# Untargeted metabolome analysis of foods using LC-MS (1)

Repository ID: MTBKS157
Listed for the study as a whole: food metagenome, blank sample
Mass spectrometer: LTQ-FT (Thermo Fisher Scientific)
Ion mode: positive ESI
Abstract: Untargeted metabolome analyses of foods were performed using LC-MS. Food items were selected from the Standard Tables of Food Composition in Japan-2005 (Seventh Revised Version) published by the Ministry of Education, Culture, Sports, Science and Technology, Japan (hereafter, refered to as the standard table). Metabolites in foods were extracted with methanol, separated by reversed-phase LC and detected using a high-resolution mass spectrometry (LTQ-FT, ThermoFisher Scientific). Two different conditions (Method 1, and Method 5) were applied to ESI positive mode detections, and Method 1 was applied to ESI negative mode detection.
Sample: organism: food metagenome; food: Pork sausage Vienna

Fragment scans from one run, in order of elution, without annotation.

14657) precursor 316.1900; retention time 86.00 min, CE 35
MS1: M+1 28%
HIGH, 30-100%: 213.0405 / 231.0604
MID, 5-30%: 134.9987 / 187.0078 / 194.0817 / 201.0798
LOW, 0-5%: 286.3149

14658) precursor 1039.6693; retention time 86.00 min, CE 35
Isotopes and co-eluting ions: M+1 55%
HIGH, 30-100%: 502.4765 / 520.3516 / 521.2633
MID, 5-30%: 503.5083 / 703.2489 / 704.3611 / 980.6907
LOW, 0-5%: 519.6608 / 534.4039 / 1021.4280

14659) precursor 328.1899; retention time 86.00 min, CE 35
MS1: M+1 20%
HIGH, 30-100%: 161.0193 / 227.0450 / 228.1138 / 229.1226 / 230.1318 / 255.0918 / 256.1620
MID, 5-30%: 135.0821 / 162.0824 / 187.0480 / 188.1149 / 199.1460 / 200.1732 / 206.1718

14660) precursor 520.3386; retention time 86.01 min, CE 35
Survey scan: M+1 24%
HIGH, 30-100%: 183.9696 / 504.3639
MID, 5-30%: 185.0096 / 186.0210
LOW, 0-5%: 337.3209 / 502.4542

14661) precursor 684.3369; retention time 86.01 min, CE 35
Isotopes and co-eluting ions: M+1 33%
HIGH, 30-100%: 571.2775
MID, 5-30%: 486.2784

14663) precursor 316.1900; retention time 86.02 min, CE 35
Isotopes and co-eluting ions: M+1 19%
HIGH, 30-100%: 213.1023 / 231.0090
MID, 5-30%: 135.0372 / 187.1157 / 194.1979 / 201.0555
LOW, 0-5%: 111.9995 / 154.1654 / 168.1347 / 183.0912 / 188.9900 / 286.2341

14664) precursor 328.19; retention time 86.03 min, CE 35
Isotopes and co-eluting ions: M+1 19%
HIGH, 30-100%: 161.0350 / 227.0324 / 228.1402 / 229.1030 / 230.2100 / 255.0942 / 256.0678
MID, 5-30%: 130.9980 / 148.9689 / 161.9705 / 187.0120 / 188.1310 / 199.0173 / 206.1009

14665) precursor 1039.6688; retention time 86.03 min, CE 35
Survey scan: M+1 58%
HIGH, 30-100%: 502.4250 / 520.3537 / 521.4192
MID, 5-30%: 503.5055 / 703.3167 / 704.4125
LOW, 0-5%: 534.4211

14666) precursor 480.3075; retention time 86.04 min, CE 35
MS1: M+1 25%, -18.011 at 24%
HIGH, 30-100%: 339.3165
MID, 5-30%: 462.2430

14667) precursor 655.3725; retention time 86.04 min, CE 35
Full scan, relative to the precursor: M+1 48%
HIGH, 30-100%: 328.2305
LOW, 0-5%: 636.6216

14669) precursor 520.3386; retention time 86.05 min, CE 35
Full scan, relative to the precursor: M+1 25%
HIGH, 30-100%: 184.0913 / 502.4228

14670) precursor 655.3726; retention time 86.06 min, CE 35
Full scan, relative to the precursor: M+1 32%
HIGH, 30-100%: 328.1969
LOW, 0-5%: 227.1828 / 229.0809 / 636.6696 / 637.7545

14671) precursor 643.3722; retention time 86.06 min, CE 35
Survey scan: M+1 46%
HIGH, 30-100%: 316.1940
MID, 5-30%: 328.2230
LOW, 0-5%: 213.1443 / 625.3332

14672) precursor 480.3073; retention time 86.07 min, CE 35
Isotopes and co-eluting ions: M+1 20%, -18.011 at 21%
HIGH, 30-100%: 339.3053
MID, 5-30%: 462.3371

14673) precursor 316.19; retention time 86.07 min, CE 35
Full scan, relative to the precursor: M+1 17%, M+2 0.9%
HIGH, 30-100%: 134.9595 / 213.0469 / 214.1761 / 231.0877 / 232.1324
MID, 5-30%: 136.0393 / 187.0786 / 188.1631 / 194.0795 / 195.1675 / 200.9174 / 202.0365 / 287.1696
LOW, 0-5%: 184.1196

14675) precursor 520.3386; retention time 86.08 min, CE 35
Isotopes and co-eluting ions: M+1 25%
HIGH, 30-100%: 183.9920 / 502.4102

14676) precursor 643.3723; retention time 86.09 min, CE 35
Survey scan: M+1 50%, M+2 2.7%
HIGH, 30-100%: 316.2028
MID, 5-30%: 328.3007

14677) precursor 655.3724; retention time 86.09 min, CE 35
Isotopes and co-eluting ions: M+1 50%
HIGH, 30-100%: 328.2911
LOW, 0-5%: 227.1953

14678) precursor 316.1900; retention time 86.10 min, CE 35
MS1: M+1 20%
HIGH, 30-100%: 214.1141 / 231.0895 / 232.1377
MID, 5-30%: 135.0119 / 135.9890 / 194.0942 / 195.2048 / 202.1031 / 213.0833
LOW, 0-5%: 124.0990 / 184.1740 / 189.1285 / 200.9782 / 287.2394

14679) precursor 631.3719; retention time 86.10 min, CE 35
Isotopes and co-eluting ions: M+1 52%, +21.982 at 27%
HIGH, 30-100%: 316.2856
LOW, 0-5%: 231.1353 / 613.2766

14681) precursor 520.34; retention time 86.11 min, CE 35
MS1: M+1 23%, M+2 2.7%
HIGH, 30-100%: 183.9905 / 502.4506

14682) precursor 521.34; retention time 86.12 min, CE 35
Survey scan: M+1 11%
HIGH, 30-100%: 184.0137 / 502.4521 / 503.4554
LOW, 0-5%: 185.0642

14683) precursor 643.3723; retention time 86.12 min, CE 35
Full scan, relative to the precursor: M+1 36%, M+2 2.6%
HIGH, 30-100%: 316.2259
MID, 5-30%: 328.2231

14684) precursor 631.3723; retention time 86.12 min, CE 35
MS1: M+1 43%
HIGH, 30-100%: 316.1722

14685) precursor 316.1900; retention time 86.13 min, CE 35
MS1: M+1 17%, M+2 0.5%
HIGH, 30-100%: 214.0584 / 231.0253 / 232.1596
MID, 5-30%: 134.9623 / 136.0080 / 194.1248 / 195.0830 / 202.0705 / 213.1353 / 287.1525
LOW, 0-5%: 184.1007 / 187.1474 / 188.0653 / 201.0990

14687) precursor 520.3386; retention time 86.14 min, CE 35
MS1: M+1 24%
HIGH, 30-100%: 184.0165 / 502.4390
MID, 5-30%: 503.4255
LOW, 0-5%: 185.1252

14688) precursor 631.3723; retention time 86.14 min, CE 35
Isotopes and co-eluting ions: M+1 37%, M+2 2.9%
HIGH, 30-100%: 316.1975
LOW, 0-5%: 230.9868

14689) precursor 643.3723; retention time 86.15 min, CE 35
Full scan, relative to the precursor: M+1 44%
HIGH, 30-100%: 316.2977 / 317.3459
MID, 5-30%: 328.2186 / 329.2221 / 357.1435
LOW, 0-5%: 314.3361 / 365.8137 / 371.9980 / 508.3874 / 539.0640 / 555.0997 / 559.4058 / 600.6298 / 608.3652

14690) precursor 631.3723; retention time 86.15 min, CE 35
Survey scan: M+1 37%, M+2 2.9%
HIGH, 30-100%: 316.1574 / 317.2595
MID, 5-30%: 231.1454 / 608.8052 / 610.6430 / 614.2314
LOW, 0-5%: 214.2103 / 465.3789 / 519.2714 / 570.9308 / 601.3887 / 613.5901

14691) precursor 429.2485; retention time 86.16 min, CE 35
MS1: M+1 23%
HIGH, 30-100%: 316.2059
MID, 5-30%: 369.3553 / 370.3302
LOW, 0-5%: 267.0036 / 383.3733 / 401.3963 / 410.3335 / 411.3349
